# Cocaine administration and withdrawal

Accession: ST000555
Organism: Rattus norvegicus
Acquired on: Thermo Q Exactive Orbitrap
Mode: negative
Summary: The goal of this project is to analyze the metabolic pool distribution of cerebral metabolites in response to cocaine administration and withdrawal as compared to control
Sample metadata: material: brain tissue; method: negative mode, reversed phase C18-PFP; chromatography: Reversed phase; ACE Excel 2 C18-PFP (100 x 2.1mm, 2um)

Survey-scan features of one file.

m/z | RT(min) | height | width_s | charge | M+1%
581.8 | 6.12 | 5.9e3 | 4 | - | -
857.1 | 6.12 | 5.5e3 | 5 | - | -
397.2 | 6.13 | 1.4e4 | 5 | - | -
671.2 | 6.13 | 1.1e4 | 6 | - | -
911.5 | 6.13 | 9.2e3 | 3 | - | -
622.3 | 6.13 | 7.5e3 | 12 | - | -
689.7 | 6.13 | 7.1e3 | 10 | - | -
803.0 | 6.13 | 7.0e3 | 4 | - | -
472.4 | 6.13 | 6.4e3 | 7 | - | -
989.8 | 6.13 | 1.4e4 | 7 | 1 | 63
892.5 | 6.13 | 1.3e4 | 2 | - | -
884.4 | 6.13 | 1.2e4 | 3 | - | -
858.8 | 6.13 | 1.0e4 | 7 | - | -
667.6 | 6.13 | 9.7e3 | 12 | - | -
854.8 | 6.13 | 9.3e3 | 7 | - | -
677.3 | 6.13 | 9.3e3 | 9 | - | -
709.7 | 6.13 | 8.8e3 | 4 | - | -
961.1 | 6.13 | 8.1e3 | 5 | 1 | 82
932.2 | 6.13 | 7.3e3 | 7 | - | -
607.1 | 6.13 | 7.0e3 | 4 | - | -
521.5 | 6.13 | 6.5e3 | 3 | - | -
786.4 | 6.13 | 6.1e3 | 7 | - | -
616.8 | 6.13 | 5.5e3 | 7 | - | -
936.2 | 6.14 | 3.7e4 | 5 | 1 | 35
978.4 | 6.14 | 1.8e4 | 7 | - | -
684.7 | 6.14 | 1.7e4 | 10 | - | -
582.8 | 6.14 | 9.8e3 | 4 | - | -
849.7 | 6.14 | 9.4e3 | 10 | - | -
806.8 | 6.14 | 9.4e3 | 4 | - | -
631.2 | 6.14 | 8.8e3 | 5 | - | -
416.1 | 6.14 | 8.2e3 | 4 | - | -
158.1 | 6.14 | 5.8e3 | 11 | - | -
250.4 | 6.14 | 5.6e3 | 4 | - | -
936.8 | 6.15 | 2.7e4 | 4 | - | -
926.6 | 6.15 | 2.4e4 | 6 | 1 | 47
834.5 | 6.15 | 2.3e4 | 4 | - | -
633.9 | 6.15 | 1.5e4 | 8 | - | -
879.4 | 6.15 | 1.2e4 | 10 | - | -
973.9 | 6.15 | 1.2e4 | 7 | - | -
740.6 | 6.15 | 1.2e4 | 12 | 1 | 70
584.2 | 6.15 | 1.1e4 | 4 | - | -
691.4 | 6.15 | 1.1e4 | 2 | 1 | 67
858.3 | 6.15 | 7.9e3 | 4 | - | -
362.5 | 6.15 | 7.8e3 | 3 | - | -
996.9 | 6.15 | 7.5e3 | 4 | - | -
805.5 | 6.15 | 6.8e3 | 8 | - | -
596.7 | 6.15 | 6.2e3 | 5 | - | -
617.5 | 6.15 | 6.1e3 | 5 | - | -
315.2 | 6.15 | 5.6e3 | 8 | - | -
714.5 | 6.16 | 2.4e4 | 8 | - | -
947.0 | 6.16 | 1.8e4 | 6 | 1 | 61
790.6 | 6.16 | 1.6e4 | 4 | - | -
798.1 | 6.16 | 1.5e4 | 7 | - | -
988.7 | 6.16 | 1.4e4 | 6 | - | -
465.4 | 6.16 | 1.3e4 | 5 | - | -
912.2 | 6.16 | 1.3e4 | 15 | - | -
923.3 | 6.16 | 1.2e4 | 3 | - | -
952.2 | 6.16 | 1.2e4 | 5 | - | -
637.2 | 6.16 | 1.2e4 | 6 | - | -
942.5 | 6.16 | 1.1e4 | 8 | - | -
729.6 | 6.16 | 1.1e4 | 17 | - | -
842.4 | 6.16 | 9.9e3 | 2 | - | -
893.4 | 6.16 | 8.0e3 | 6 | 1 | 83
316.6 | 6.16 | 7.9e3 | 3 | - | -
696.5 | 6.16 | 7.7e3 | 3 | - | -
974.4 | 6.16 | 6.8e3 | 9 | - | -
896.5 | 6.17 | 2.6e4 | 4 | - | -
674.5 | 6.17 | 2.2e4 | 9 | - | -
673.4 | 6.17 | 1.9e4 | 8 | - | -
845.9 | 6.17 | 1.4e4 | 4 | - | -
881.9 | 6.17 | 1.4e4 | 7 | - | -
662.8 | 6.17 | 1.3e4 | 5 | - | -
995.0 | 6.17 | 1.1e4 | 4 | - | -
960.2 | 6.17 | 1.1e4 | 6 | - | -
698.8 | 6.17 | 1.0e4 | 5 | - | -
775.7 | 6.17 | 1.0e4 | 6 | - | -
884.8 | 6.17 | 9.2e3 | 4 | - | -
608.6 | 6.17 | 8.6e3 | 4 | - | -
637.6 | 6.17 | 7.1e3 | 5 | - | -
778.8 | 6.17 | 6.9e3 | 3 | - | -
697.7 | 6.17 | 6.5e3 | 3 | - | -
440.5 | 6.17 | 6.0e3 | 3 | - | -
570.3 | 6.17 | 6.0e3 | 2 | - | -
302.3 | 6.17 | 5.7e3 | 4 | - | -
825.5 | 6.17 | 5.6e3 | 3 | - | -
287.3 | 6.18 | 2.0e4 | 3 | - | -
956.2 | 6.18 | 1.3e4 | 5 | - | -
988.2 | 6.18 | 1.2e4 | 8 | - | -
947.9 | 6.18 | 1.0e4 | 5 | - | -
990.3 | 6.18 | 1.0e4 | 3 | - | -
690.9 | 6.18 | 9.5e3 | 4 | - | -
377.4 | 6.18 | 9.4e3 | 2 | - | -
910.9 | 6.18 | 8.8e3 | 4 | - | -
356.5 | 6.18 | 8.6e3 | 6 | - | -
850.5 | 6.18 | 8.0e3 | 8 | - | -
685.3 | 6.18 | 3.6e4 | 11 | - | -
864.6 | 6.18 | 3.4e4 | 5 | 1 | 31
861.8 | 6.18 | 2.6e4 | 7 | - | -
930.0 | 6.18 | 1.9e4 | 5 | - | -
654.8 | 6.18 | 1.6e4 | 6 | - | -
